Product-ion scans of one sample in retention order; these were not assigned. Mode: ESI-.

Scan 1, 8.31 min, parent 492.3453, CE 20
m/z 113.059 ... 9; 113.950 ... 3; 140.012 ... 18; 147.164 ... 1; 181.123 ... 3; 196.035 ... 37; 203.117 ... 1; 229.140 ... 8; 229.178 ... 1; 234.297 ... 1; 277.025 ... 5; 278.987 ... 10; 279.937 ... 1; 281.960 ... 1; 289.009 ... 9; 292.982 ... 10; 313.042 ... 2; 316.094 ... 5; 322.987 ... 19; 327.999 ... 4; 328.037 ... 2; 329.763 ... 1; 340.982 ... 13; 346.829 ... 1; 384.008 ... 8; 384.691 ... 6; 392.979 ... 6; 403.084 ... 1; 418.286 ... 12; 419.085 ... 1; 432.993 ... 11; 433.044 ... 1; 445.026 ... 3; 449.000 ... 3; 469.453 ... 1; 492.345 ... 100.

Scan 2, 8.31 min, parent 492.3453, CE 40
m/z 103.902 ... 4; 119.981 ... 64; 121.997 ... 86; 125.894 ... 5; 128.994 ... 73; 131.140 ... 7; 139.076 ... 47; 140.008 ... 40; 183.946 ... 5; 193.053 ... 6; 196.039 ... 100; 212.996 ... 62; 213.816 ... 9; 214.992 ... 59; 241.003 ... 60; 245.019 ... 87; 246.981 ... 53; 252.992 ... 20; 253.986 ... 66; 258.303 ... 6; 258.993 ... 96; 264.780 ... 7; 277.251 ... 7; 280.921 ... 4; 290.168 ... 9; 295.302 ... 23; 325.227 ... 5; 329.706 ... 15; 341.746 ... 15; 342.411 ... 4; 385.748 ... 7; 440.957 ... 5; 452.901 ... 26; 476.849 ... 5; 484.203 ... 5; 487.803 ... 4.

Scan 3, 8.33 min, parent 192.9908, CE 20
m/z 100.915 ... 3; 107.080 ... 7; 122.842 ... 3; 126.128 ... 5; 128.127 ... 5; 129.900 ... 6; 130.893 ... 3; 131.111 ... 3; 142.823 ... 3; 145.046 ... 10; 146.894 ... 4; 150.069 ... 100; 152.187 ... 8; 152.952 ... 5; 153.137 ... 20; 157.945 ... 7; 160.895 ... 5; 170.013 ... 8; 170.094 ... 7; 175.008 ... 5; 178.039 ... 4; 183.097 ... 4; 185.998 ... 7; 186.079 ... 8; 190.227 ... 13.

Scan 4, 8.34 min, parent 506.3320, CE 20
m/z 112.983 ... 84; 123.873 ... 6; 143.072 ... 75; 143.093 ... 10; 155.898 ... 6; 158.124 ... 7; 186.795 ... 7; 187.000 ... 19; 198.030 ... 8; 224.995 ... 31; 226.994 ... 20; 257.889 ... 6; 272.050 ... 35; 281.010 ... 76; 303.007 ... 100; 305.018 ... 60; 309.282 ... 11; 322.993 ... 18; 326.980 ... 41; 340.869 ... 11; 343.658 ... 15; 344.168 ... 92; 354.020 ... 57; 357.782 ... 7; 360.973 ... 52; 364.970 ... 9; 374.119 ... 16; 382.970 ... 52; 383.022 ... 23; 383.042 ... 7; 402.981 ... 68; 438.144 ... 9; 445.349 ... 9; 446.007 ... 41; 467.000 ... 7; 467.100 ... 7.

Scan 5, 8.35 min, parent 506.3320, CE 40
m/z 171.009 ... 58; 184.814 ... 8; 190.055 ... 8; 193.009 ... 46; 214.990 ... 14; 225.186 ... 14; 227.839 ... 8; 231.956 ... 8; 238.991 ... 48; 244.984 ... 89; 249.857 ... 7; 253.808 ... 8; 257.003 ... 35; 261.116 ... 17; 268.984 ... 86; 274.043 ... 34; 274.993 ... 78; 278.998 ... 47; 294.002 ... 28; 316.989 ... 33; 346.337 ... 8; 351.006 ... 65; 358.979 ... 100; 376.362 ... 9; 377.813 ... 12; 383.934 ... 8; 385.202 ... 7; 389.670 ... 8; 403.003 ... 90; 414.832 ... 57; 425.064 ... 7; 438.231 ... 9; 444.667 ... 7; 464.043 ... 12; 476.272 ... 7; 489.374 ... 12.

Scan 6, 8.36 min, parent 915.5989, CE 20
m/z 112.984 ... 40; 195.064 ... 47; 248.112 ... 22; 288.988 ... 100; 309.015 ... 19; 338.061 ... 32; 437.026 ... 29; 448.999 ... 59; 457.269 ... 16; 466.226 ... 21; 467.974 ... 16; 469.979 ... 25; 472.018 ... 47; 514.990 ... 33; 547.007 ... 21; 588.989 ... 59; 632.042 ... 20; 644.395 ... 68; 684.082 ... 66; 685.009 ... 26; 690.948 ... 44; 691.062 ... 41; 750.053 ... 78; 771.060 ... 17; 781.065 ... 22; 792.080 ... 61; 796.052 ... 24; 812.092 ... 42; 832.103 ... 15; 844.872 ... 15; 855.014 ... 34; 856.544 ... 16; 872.019 ... 36; 878.018 ... 69; 898.000 ... 31; 915.587 ... 29.

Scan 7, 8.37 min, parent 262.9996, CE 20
m/z 102.039 ... 8; 102.137 ... 4; 103.912 ... 4; 109.845 ... 4; 119.091 ... 5; 121.076 ... 7; 137.179 ... 7; 139.120 ... 15; 142.995 ... 51; 145.830 ... 6; 148.127 ... 6; 148.843 ... 5; 151.969 ... 5; 152.930 ... 5; 161.986 ... 4; 172.830 ... 6; 173.892 ... 8; 176.978 ... 31; 189.212 ... 9; 192.821 ... 6; 194.983 ... 51; 195.001 ... 100; 199.121 ... 17; 202.043 ... 7; 203.221 ... 5; 206.114 ... 43; 212.119 ... 3; 214.271 ... 5; 216.066 ... 5; 220.980 ... 13; 224.170 ... 3; 228.789 ... 5; 237.940 ... 6; 243.160 ... 4; 250.037 ... 5; 250.094 ... 3.

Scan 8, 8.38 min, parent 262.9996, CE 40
m/z 104.022 ... 4; 105.045 ... 25; 109.842 ... 5; 118.037 ... 6; 118.064 ... 4; 125.142 ... 4; 143.935 ... 6; 149.842 ... 4; 155.031 ... 10; 155.072 ... 5; 161.005 ... 6; 164.911 ... 13; 166.994 ... 30; 167.983 ... 3; 168.972 ... 3; 176.797 ... 3; 188.892 ... 4; 193.923 ... 3; 196.819 ... 10; 202.991 ... 100; 203.023 ... 5; 213.244 ... 3; 214.995 ... 5; 217.014 ... 28; 220.861 ... 3; 223.083 ... 4; 232.782 ... 4; 232.894 ... 5; 240.774 ... 4; 242.039 ... 3; 250.033 ... 4; 254.722 ... 6; 257.113 ... 3; 258.292 ... 4; 258.907 ... 3; 261.284 ... 4.

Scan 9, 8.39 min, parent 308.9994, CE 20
m/z 100.873 ... 5; 116.992 ... 100; 118.012 ... 8; 126.941 ... 5; 133.081 ... 10; 152.969 ... 13; 158.199 ... 9; 162.066 ... 4; 164.974 ... 7; 164.996 ... 64; 171.175 ... 6; 177.867 ... 5; 183.969 ... 7; 187.857 ... 10; 191.786 ... 29; 205.005 ... 65; 206.136 ... 8; 213.250 ... 5; 225.823 ... 4; 228.990 ... 73; 230.085 ... 4; 233.058 ... 8; 240.069 ... 5; 241.909 ... 6; 245.181 ... 6; 256.045 ... 7; 268.885 ... 22; 278.880 ... 4; 279.222 ... 6; 283.181 ... 6; 285.144 ... 8; 290.210 ... 10; 293.858 ... 6; 296.953 ... 5; 302.805 ... 8; 304.283 ... 9.

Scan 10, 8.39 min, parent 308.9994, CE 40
m/z 100.911 ... 3; 114.913 ... 3; 116.995 ... 68; 121.068 ... 5; 121.846 ... 7; 126.999 ... 59; 128.997 ... 27; 138.998 ... 70; 139.033 ... 4; 152.007 ... 100; 152.052 ... 4; 152.991 ... 31; 162.194 ... 4; 162.872 ... 3; 164.028 ... 3; 166.029 ... 5; 167.039 ... 4; 176.973 ... 4; 179.130 ... 3; 180.198 ... 5; 180.989 ... 83; 181.034 ... 4; 199.899 ... 18; 202.986 ... 58; 224.045 ... 14; 225.140 ... 4; 239.234 ... 7; 251.233 ... 14; 251.255 ... 4; 254.994 ... 4; 274.151 ... 4; 282.094 ... 5; 284.100 ... 6; 287.775 ... 4; 297.210 ... 7; 302.346 ... 10.

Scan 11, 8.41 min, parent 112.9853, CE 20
m/z 112.371 ... 100.

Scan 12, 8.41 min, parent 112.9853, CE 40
m/z 105.949 ... 100.

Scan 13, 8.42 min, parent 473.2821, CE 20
m/z 104.997 ... 79; 111.043 ... 37; 123.082 ... 78; 123.104 ... 6; 154.991 ... 71; 179.075 ... 9; 192.054 ... 9; 194.156 ... 6; 231.003 ... 11; 235.826 ... 6; 244.984 ... 51; 259.985 ... 33; 261.121 ... 15; 265.002 ... 28; 268.995 ... 47; 271.000 ... 45; 276.967 ... 12; 285.015 ... 6; 297.846 ... 6; 324.984 ... 17; 328.976 ... 20; 329.024 ... 40; 334.293 ... 7; 348.989 ... 64; 356.998 ... 37; 364.978 ... 17; 365.941 ... 11; 372.992 ... 60; 393.045 ... 37; 396.924 ... 7; 397.796 ... 7; 406.006 ... 28; 413.998 ... 38; 433.009 ... 60; 464.517 ... 12; 473.280 ... 100.

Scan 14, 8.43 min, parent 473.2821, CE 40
m/z 113.124 ... 17; 123.997 ... 43; 127.871 ... 5; 147.006 ... 26; 152.063 ... 7; 160.829 ... 5; 163.819 ... 5; 171.991 ... 29; 172.004 ... 8; 200.973 ... 48; 205.161 ... 91; 221.005 ... 20; 230.059 ... 64; 240.988 ... 19; 241.012 ... 13; 248.996 ... 23; 252.989 ... 6; 255.200 ... 17; 258.993 ... 26; 260.992 ... 42; 271.982 ... 37; 279.990 ... 20; 307.012 ... 10; 310.982 ... 9; 312.863 ... 4; 332.332 ... 11; 351.976 ... 4; 358.062 ... 4; 362.761 ... 7; 364.983 ... 4; 366.992 ... 9; 400.374 ... 4; 405.077 ... 5; 427.878 ... 4; 457.250 ... 100; 473.282 ... 72.

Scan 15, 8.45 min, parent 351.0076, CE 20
m/z 108.988 ... 61; 114.024 ... 5; 116.995 ... 15; 127.039 ... 96; 135.827 ... 7; 139.104 ... 6; 145.076 ... 7; 154.915 ... 5; 156.999 ... 9; 160.982 ... 58; 160.998 ... 50; 162.987 ... 54; 173.856 ... 6; 187.019 ... 98; 195.806 ... 9; 206.992 ... 72; 213.052 ... 5; 216.988 ... 82; 226.994 ... 100; 232.985 ... 54; 233.170 ... 10; 236.960 ... 6; 247.117 ... 5; 248.200 ... 6; 250.992 ... 60; 251.795 ... 9; 265.091 ... 5; 266.826 ... 7; 270.996 ... 52; 273.184 ... 6; 287.798 ... 25; 294.092 ... 5; 310.994 ... 64; 330.673 ... 5; 331.725 ... 9; 347.684 ... 6.

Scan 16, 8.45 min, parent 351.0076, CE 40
m/z 102.887 ... 6; 126.953 ... 6; 132.990 ... 100; 133.917 ... 7; 134.997 ... 49; 138.866 ... 5; 146.986 ... 57; 149.838 ... 8; 187.014 ... 44; 189.217 ... 4; 192.802 ... 4; 198.997 ... 50; 206.810 ... 5; 206.985 ... 60; 215.852 ... 5; 220.990 ... 54; 226.115 ... 5; 228.994 ... 20; 231.035 ... 5; 232.873 ... 4; 249.813 ... 7; 250.088 ... 5; 254.983 ... 7; 265.958 ... 4; 268.954 ... 5; 277.303 ... 6; 290.982 ... 75; 297.018 ... 24; 299.260 ... 5; 306.787 ... 4; 313.257 ... 4; 327.916 ... 8; 335.929 ... 5; 339.321 ... 5; 339.724 ... 6; 344.702 ... 11.

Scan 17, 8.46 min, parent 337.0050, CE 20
m/z 109.049 ... 7; 118.977 ... 4; 123.093 ... 3; 126.961 ... 7; 128.911 ... 3; 143.922 ... 3; 163.081 ... 4; 168.832 ... 4; 173.086 ... 14; 175.980 ... 4; 176.031 ... 7; 186.998 ... 66; 191.106 ... 4; 193.013 ... 17; 205.004 ... 9; 225.991 ... 44; 226.025 ... 4; 226.199 ... 8; 227.205 ... 9; 232.982 ... 25; 237.000 ... 75; 250.743 ... 5; 254.983 ... 30; 268.140 ... 9; 268.737 ... 7; 269.246 ... 42; 281.248 ... 3; 287.167 ... 6; 293.284 ... 100; 301.005 ... 5; 308.978 ... 54; 309.123 ... 4; 316.977 ... 47; 317.047 ... 5; 333.372 ... 17; 335.024 ... 5.

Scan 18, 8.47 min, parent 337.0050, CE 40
m/z 112.980 ... 3; 129.132 ... 3; 129.860 ... 7; 133.869 ... 4; 136.151 ... 3; 140.997 ... 100; 141.041 ... 4; 142.066 ... 4; 152.957 ... 5; 156.859 ... 4; 161.995 ... 21; 171.945 ... 3; 174.133 ... 3; 175.939 ... 4; 184.810 ... 13; 202.937 ... 4; 204.967 ... 5; 207.847 ... 5; 209.001 ... 31; 214.121 ... 14; 222.118 ... 9; 228.253 ... 3; 240.991 ... 59; 244.028 ... 6; 249.160 ... 4; 255.985 ... 15; 259.023 ... 4; 261.323 ... 6; 282.012 ... 3; 289.730 ... 10; 297.732 ... 4; 302.908 ... 4; 303.198 ... 3; 315.390 ... 7; 329.202 ... 5; 330.022 ... 4.

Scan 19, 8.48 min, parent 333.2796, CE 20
m/z 121.892 ... 4; 124.017 ... 3; 134.130 ... 3; 142.969 ... 3; 144.988 ... 54; 150.942 ... 5; 155.963 ... 3; 163.134 ... 3; 169.904 ... 3; 180.100 ... 6; 181.007 ... 68; 181.034 ... 8; 186.791 ... 4; 197.918 ... 3; 201.841 ... 4; 203.955 ... 4; 209.047 ... 44; 222.787 ... 3; 224.237 ... 4; 231.006 ... 87; 231.035 ... 9; 232.040 ... 4; 242.982 ... 100; 243.057 ... 4; 245.807 ... 4; 248.990 ... 3; 251.018 ... 3; 255.150 ... 4; 261.261 ... 35; 272.042 ... 10; 286.855 ... 6; 308.848 ... 4; 317.902 ... 4; 324.049 ... 4; 329.801 ... 3; 333.283 ... 68.

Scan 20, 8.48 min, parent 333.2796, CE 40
m/z 100.078 ... 3; 102.998 ... 100; 109.973 ... 4; 111.951 ... 3; 119.034 ... 38; 125.831 ... 6; 130.948 ... 3; 140.020 ... 3; 156.985 ... 3; 164.135 ... 17; 178.146 ... 3; 180.786 ... 4; 186.925 ... 2; 187.041 ... 3; 188.844 ... 3; 197.995 ... 25; 198.031 ... 4; 204.085 ... 7; 209.090 ... 3; 217.864 ... 5; 220.756 ... 3; 246.006 ... 56; 253.245 ... 3; 256.267 ... 2; 267.849 ... 3; 268.934 ... 12; 279.990 ... 4; 288.794 ... 4; 291.989 ... 5; 300.908 ... 5; 312.101 ... 3; 317.331 ... 4; 318.964 ... 23; 319.155 ... 3; 329.719 ... 6.

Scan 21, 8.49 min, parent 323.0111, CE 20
m/z 104.019 ... 4; 108.107 ... 9; 124.874 ... 3; 127.907 ... 18; 144.056 ... 5; 145.101 ... 4; 154.990 ... 83; 162.044 ... 4; 171.139 ... 7; 186.126 ... 4; 187.220 ... 100; 196.819 ... 3; 198.998 ... 83; 199.030 ... 6; 204.920 ... 3; 209.191 ... 21; 210.989 ... 66; 211.038 ... 6; 229.058 ... 5; 229.163 ... 27; 229.969 ... 4; 234.998 ... 52; 244.272 ... 6; 246.276 ... 4; 252.231 ... 4; 253.053 ... 7; 253.271 ... 4; 255.001 ... 37; 266.130 ... 5; 267.792 ... 7; 270.027 ... 4; 273.823 ... 5; 282.983 ... 39; 287.816 ... 5; 293.185 ... 4; 293.254 ... 4.

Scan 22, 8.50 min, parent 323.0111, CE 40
m/z 109.997 ... 41; 116.995 ... 23; 125.119 ... 5; 128.994 ... 88; 130.078 ... 6; 144.000 ... 75; 144.028 ... 4; 144.064 ... 7; 144.933 ... 24; 149.901 ... 4; 151.862 ... 6; 166.917 ... 5; 175.188 ... 4; 178.989 ... 59; 185.997 ... 100; 188.911 ... 4; 193.135 ... 8; 193.913 ... 5; 204.893 ... 83; 205.179 ... 5; 225.785 ... 10; 237.747 ... 4; 242.985 ... 35; 243.020 ... 4; 260.868 ... 6; 262.054 ... 5; 263.062 ... 4; 273.115 ... 7; 275.207 ... 44; 277.841 ... 5; 279.972 ... 5; 288.070 ... 4; 288.760 ... 8; 296.181 ... 7; 300.794 ... 7; 314.882 ... 4.

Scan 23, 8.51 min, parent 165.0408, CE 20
m/z 101.103 ... 53; 102.106 ... 26; 105.899 ... 58; 108.893 ... 26; 133.150 ... 26; 139.141 ... 100; 146.055 ... 28; 162.194 ... 63; 162.863 ... 42.

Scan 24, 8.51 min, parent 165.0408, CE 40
m/z 100.963 ... 7; 105.135 ... 9; 115.903 ... 10; 122.993 ... 20; 123.966 ... 16; 124.063 ... 8; 134.832 ... 11; 134.981 ... 11; 135.119 ... 10; 139.038 ... 6; 142.993 ... 13; 152.814 ... 100.

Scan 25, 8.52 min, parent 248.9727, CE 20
m/z 102.753 ... 1; 103.173 ... 1; 131.267 ... 1; 222.792 ... 1; 248.970 ... 100.

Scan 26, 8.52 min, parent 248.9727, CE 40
m/z 102.954 ... 26; 105.382 ... 17; 106.480 ... 16; 139.991 ... 100; 174.732 ... 29; 214.307 ... 26; 217.320 ... 32; 219.370 ... 39.

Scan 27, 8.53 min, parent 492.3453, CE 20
m/z 138.032 ... 1; 151.819 ... 1; 182.933 ... 2; 192.035 ... 6; 196.034 ... 14; 214.215 ... 1; 215.928 ... 1; 222.274 ... 1; 232.247 ... 1; 242.007 ... 10; 264.785 ... 1; 286.796 ... 1; 288.983 ... 7; 295.296 ... 10; 297.094 ... 2; 309.009 ... 5; 311.027 ... 1; 317.319 ... 1; 324.026 ... 5; 340.975 ... 7; 348.994 ... 10; 349.054 ... 1; 356.852 ... 1; 357.804 ... 7; 386.076 ... 1; 387.957 ... 1; 392.958 ... 2; 395.989 ... 1; 416.413 ... 1; 434.020 ... 1; 441.191 ... 1; 447.292 ... 12; 472.971 ... 4; 483.041 ... 1; 489.312 ... 1; 492.343 ... 100.

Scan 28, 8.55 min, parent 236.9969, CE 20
m/z 111.896 ... 3; 116.972 ... 4; 117.990 ... 4; 126.984 ... 15; 127.879 ... 5; 128.920 ... 9; 130.917 ... 3; 135.962 ... 5; 138.956 ... 3; 143.876 ... 8; 153.072 ... 10; 160.010 ... 4; 160.997 ... 44; 161.011 ... 10; 171.872 ... 4; 173.897 ... 3; 177.056 ... 3; 178.930 ... 7; 188.994 ... 24; 189.059 ... 3; 194.951 ... 5; 198.785 ... 4; 200.765 ... 4; 201.974 ... 4; 203.811 ... 3; 204.239 ... 3; 206.126 ... 5; 207.257 ... 5; 209.801 ... 7; 216.994 ... 100; 217.053 ... 4; 217.172 ... 3; 219.875 ... 18; 228.837 ... 4; 229.131 ... 5; 232.850 ... 3.

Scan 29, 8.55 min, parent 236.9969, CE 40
m/z 106.875 ... 5; 124.078 ... 8; 129.034 ... 5; 134.997 ... 5; 140.881 ... 11; 143.031 ... 8; 144.988 ... 7; 149.000 ... 12; 149.859 ... 5; 150.162 ... 61; 153.858 ... 9; 164.144 ... 5; 175.833 ... 5; 175.934 ... 5; 190.981 ... 5; 192.853 ... 38; 200.977 ... 5; 205.997 ... 11; 208.870 ... 7; 214.867 ... 6; 214.923 ... 5; 225.024 ... 100; 235.128 ... 6.

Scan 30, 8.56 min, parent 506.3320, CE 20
m/z 132.069 ... 4; 135.916 ... 4; 137.163 ... 5; 167.008 ... 100; 167.061 ... 8; 178.994 ... 91; 192.989 ... 73; 194.184 ... 6; 204.035 ... 4; 204.950 ... 4; 214.995 ... 59; 224.263 ... 5; 240.969 ... 11; 245.273 ... 12; 258.135 ... 14; 268.715 ... 8; 280.065 ... 5; 281.023 ... 48; 281.744 ... 4; 282.048 ... 21; 295.005 ... 29; 297.792 ... 5; 322.661 ... 5; 322.990 ... 28; 326.955 ... 29; 334.005 ... 84; 353.125 ... 28; 358.993 ... 35; 359.991 ... 51; 361.991 ... 69; 379.007 ... 16; 383.017 ... 73; 407.017 ... 21; 410.119 ... 51; 440.155 ... 6; 442.027 ... 55.

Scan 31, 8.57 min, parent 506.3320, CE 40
m/z 134.001 ... 10; 135.005 ... 27; 136.167 ... 5; 151.039 ... 44; 194.982 ... 34; 202.805 ... 8; 216.014 ... 59; 224.999 ... 96; 225.060 ... 5; 228.045 ... 95; 243.005 ... 69; 245.976 ... 4; 257.996 ... 33; 262.979 ... 86; 262.994 ... 43; 268.088 ... 6; 282.984 ... 97; 283.036 ... 7; 292.001 ... 20; 294.238 ... 6; 299.990 ... 100; 300.023 ... 16; 300.856 ... 28; 302.988 ... 35; 309.368 ... 5; 314.967 ... 40; 336.260 ... 5; 340.731 ... 11; 353.151 ... 5; 358.049 ... 22; 372.313 ... 53; 376.998 ... 9; 385.905 ... 6; 407.006 ... 69; 428.055 ... 7; 485.313 ... 6.

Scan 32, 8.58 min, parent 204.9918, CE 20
m/z 100.991 ... 2; 102.993 ... 8; 104.033 ... 3; 110.141 ... 3; 114.110 ... 2; 119.144 ... 2; 129.963 ... 4; 131.845 ... 3; 132.927 ... 3; 140.885 ... 2; 145.944 ... 2; 147.067 ... 4; 148.140 ... 3; 151.040 ... 7; 153.878 ... 4; 154.991 ... 100; 165.975 ... 2; 167.061 ... 3; 169.153 ... 2; 170.162 ... 5; 173.073 ... 5; 174.903 ... 4; 175.833 ... 2; 181.999 ... 6.

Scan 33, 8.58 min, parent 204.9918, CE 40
m/z 102.993 ... 28; 104.978 ... 100; 116.841 ... 61; 117.876 ... 38; 119.863 ... 43; 123.955 ... 38; 130.126 ... 24; 132.909 ... 24; 137.962 ... 28; 145.046 ... 24; 149.999 ... 56; 155.846 ... 24; 157.116 ... 33; 169.205 ... 28; 185.913 ... 42; 192.855 ... 56; 202.086 ... 29.

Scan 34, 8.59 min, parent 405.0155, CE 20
m/z 106.961 ... 7; 107.141 ... 10; 112.139 ... 11; 112.984 ... 83; 126.996 ... 100; 127.154 ... 19; 139.991 ... 7; 140.998 ... 77; 158.988 ... 92; 159.044 ... 8; 160.825 ... 9; 162.084 ... 12; 167.983 ... 10; 173.002 ... 75; 211.001 ... 72; 228.274 ... 10; 229.226 ... 9; 257.114 ... 10; 257.973 ... 59; 260.038 ... 8; 260.200 ... 20; 260.996 ... 81; 279.011 ... 11; 297.942 ... 9; 300.992 ... 98; 301.789 ... 70; 304.994 ... 100; 324.018 ... 10; 331.793 ... 8; 337.958 ... 8; 340.968 ... 41; 361.293 ... 14; 361.967 ... 9; 367.279 ... 12; 379.070 ... 23; 402.115 ... 16.

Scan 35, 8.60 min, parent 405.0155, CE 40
m/z 109.872 ... 4; 111.938 ... 5; 123.916 ... 4; 152.996 ... 60; 155.029 ... 4; 161.991 ... 50; 170.962 ... 36; 181.001 ... 12; 185.160 ... 4; 186.991 ... 44; 196.176 ... 4; 208.790 ... 4; 218.988 ... 37; 240.992 ... 100; 241.923 ... 4; 243.908 ... 5; 247.823 ... 10; 251.978 ... 22; 255.872 ... 5; 263.095 ... 5; 289.062 ... 6; 294.341 ... 5; 295.051 ... 6; 297.702 ... 4; 313.978 ... 56; 314.754 ... 5; 321.015 ... 19; 327.822 ... 4; 340.115 ... 4; 341.348 ... 4; 344.980 ... 13; 346.266 ... 4; 357.233 ... 4; 368.151 ... 5; 372.105 ... 4; 396.861 ... 5.

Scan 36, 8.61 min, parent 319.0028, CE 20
m/z 116.053 ... 3; 135.997 ... 2; 138.903 ... 2; 147.008 ... 30; 173.183 ... 2; 188.195 ... 6; 192.961 ... 8; 206.930 ... 3; 206.955 ... 2; 211.269 ... 3; 235.255 ... 2; 238.998 ... 24; 255.294 ... 2; 259.017 ... 36; 264.096 ... 2; 267.070 ... 2; 275.182 ... 14; 277.285 ... 2; 278.987 ... 100; 295.296 ... 3; 298.369 ... 3; 302.932 ... 2.

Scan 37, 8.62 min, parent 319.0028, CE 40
m/z 116.995 ... 100; 124.075 ... 3; 125.019 ... 81; 127.974 ... 4; 132.085 ... 3; 134.042 ... 3; 135.006 ... 35; 140.993 ... 50; 143.935 ... 3; 155.946 ... 7; 163.014 ... 47; 167.920 ... 4; 172.940 ... 3; 174.087 ... 3; 175.192 ... 3; 186.817 ... 3; 188.998 ... 58; 189.031 ... 4; 200.839 ... 3; 207.025 ... 7; 216.757 ... 3; 226.869 ... 4; 229.795 ... 3; 245.137 ... 2; 249.769 ... 4; 257.889 ... 3; 273.713 ... 2; 273.828 ... 5; 274.917 ... 3; 295.338 ... 13; 295.362 ... 7; 296.803 ... 6; 303.216 ... 5; 309.350 ... 3; 316.657 ... 6; 316.997 ... 4.

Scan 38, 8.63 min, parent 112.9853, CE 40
m/z 100.266 ... 100.

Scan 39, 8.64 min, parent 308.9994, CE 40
m/z 101.075 ... 4; 122.111 ... 18; 129.892 ... 8; 140.997 ... 48; 144.014 ... 6; 152.992 ... 85; 163.074 ... 100; 166.011 ... 5; 175.906 ... 4; 182.219 ... 4; 188.081 ... 3; 188.997 ... 66; 196.912 ... 6; 197.988 ... 33; 203.831 ... 36; 203.846 ... 12; 213.981 ... 6; 215.000 ... 4; 217.115 ... 7; 218.234 ... 5; 219.087 ... 8; 222.222 ... 17; 235.074 ... 6; 236.893 ... 4; 241.909 ... 5; 248.036 ... 17; 249.171 ... 3; 255.732 ... 5; 259.018 ... 11; 266.173 ... 5; 271.268 ... 8; 281.989 ... 9; 282.981 ... 5; 290.850 ... 5; 298.314 ... 5; 305.297 ... 44.

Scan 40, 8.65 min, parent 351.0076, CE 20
m/z 101.103 ... 18; 116.998 ... 54; 131.155 ... 4; 141.960 ... 5; 143.139 ... 4; 149.043 ... 6; 161.002 ... 95; 172.040 ... 33; 181.778 ... 5; 186.055 ... 4; 187.014 ... 84; 199.138 ... 7; 206.983 ... 52; 218.151 ... 4; 226.257 ... 4; 226.879 ... 4; 227.917 ... 4; 229.858 ... 7; 232.162 ... 5; 238.923 ... 7; 252.088 ... 5; 259.994 ... 38; 270.984 ... 21; 272.260 ... 5; 278.236 ... 4; 282.994 ... 92; 283.031 ... 5; 290.982 ... 100; 298.315 ... 4; 310.819 ... 5; 310.977 ... 41; 312.937 ... 5; 320.803 ... 4; 327.771 ... 10; 330.980 ... 38; 337.652 ... 5.

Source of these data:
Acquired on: Agilent 6560 Ion Mobility
Method: negative mode, DDA, reversed phase lipidomics
Run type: pooled QC
Run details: chromatography: Reversed phase; Thermo Hypersil GOLD aQ (100 x 2.1mm,1.9um); material: Kidney
Dataset: Hypertonic stress promotes intracellular lipid accumulation via glutamine anaplerosis
Accession: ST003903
